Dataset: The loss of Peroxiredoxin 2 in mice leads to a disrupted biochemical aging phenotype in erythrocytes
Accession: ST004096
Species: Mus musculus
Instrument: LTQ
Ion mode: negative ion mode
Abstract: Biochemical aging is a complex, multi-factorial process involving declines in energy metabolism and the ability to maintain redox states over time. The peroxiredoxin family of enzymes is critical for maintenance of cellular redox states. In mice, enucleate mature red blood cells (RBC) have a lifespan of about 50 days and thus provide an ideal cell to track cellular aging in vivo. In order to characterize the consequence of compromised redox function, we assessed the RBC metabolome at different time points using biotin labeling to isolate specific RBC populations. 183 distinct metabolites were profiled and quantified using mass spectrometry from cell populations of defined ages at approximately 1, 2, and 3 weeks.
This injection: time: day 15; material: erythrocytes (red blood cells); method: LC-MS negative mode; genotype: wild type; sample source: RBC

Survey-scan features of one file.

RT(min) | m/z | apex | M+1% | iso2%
7.10 | 244.3 | 1.5e3 | - | -
7.13 | 328.9 | 1.1e3 | - | -
7.14 | 316.5 | 2.8e3 | - | -
7.14 | 329.8 | 1.0e3 | - | -
7.15 | 288.2 | 1.0e3 | - | -
7.16 | 272.5 | 1.2e3 | - | -
7.16 | 299.2 | 1.1e3 | - | -
7.17 | 204.1 | 1.4e3 | - | -
7.17 | 226.1 | 1.0e3 | - | -
7.19 | 212.2 | 2.2e3 | - | -
7.19 | 315.8 | 1.2e3 | - | -
7.19 | 341.1 | 9.4e2 | - | -
7.20 | 312.3 | 9.8e2 | - | -
7.20 | 248.1 | 1.0e3 | - | -
7.21 | 273.5 | 9.4e2 | - | -
7.22 | 297.3 | 1.6e3 | - | -
7.22 | 237.0 | 1.3e3 | - | -
7.23 | 274.8 | 1.6e3 | - | -
7.23 | 267.0 | 1.0e3 | - | -
7.23 | 302.8 | 9.3e2 | - | -
7.26 | 298.9 | 1.3e3 | - | -
7.26 | 274.1 | 1.2e3 | - | -
7.26 | 288.1 | 1.2e3 | - | -
7.27 | 265.1 | 1.3e3 | - | -
7.29 | 302.4 | 9.7e2 | - | -
7.30 | 363.0 | 1.4e3 | - | -
7.30 | 333.6 | 1.1e3 | - | -
7.30 | 299.7 | 9.7e2 | - | -
7.33 | 329.0 | 1.3e3 | - | -
7.33 | 315.5 | 1.2e3 | - | -
7.33 | 350.4 | 1.2e3 | - | -
7.33 | 272.3 | 9.9e2 | - | -
7.37 | 333.0 | 9.9e2 | - | -
7.38 | 272.9 | 1.5e3 | - | -
7.38 | 363.2 | 1.1e3 | - | -
7.39 | 274.2 | 2.1e3 | - | -
7.39 | 266.3 | 1.1e3 | - | -
7.39 | 270.3 | 1.2e3 | - | -
7.42 | 234.1 | 1.1e3 | - | -
7.42 | 240.2 | 9.7e2 | - | -
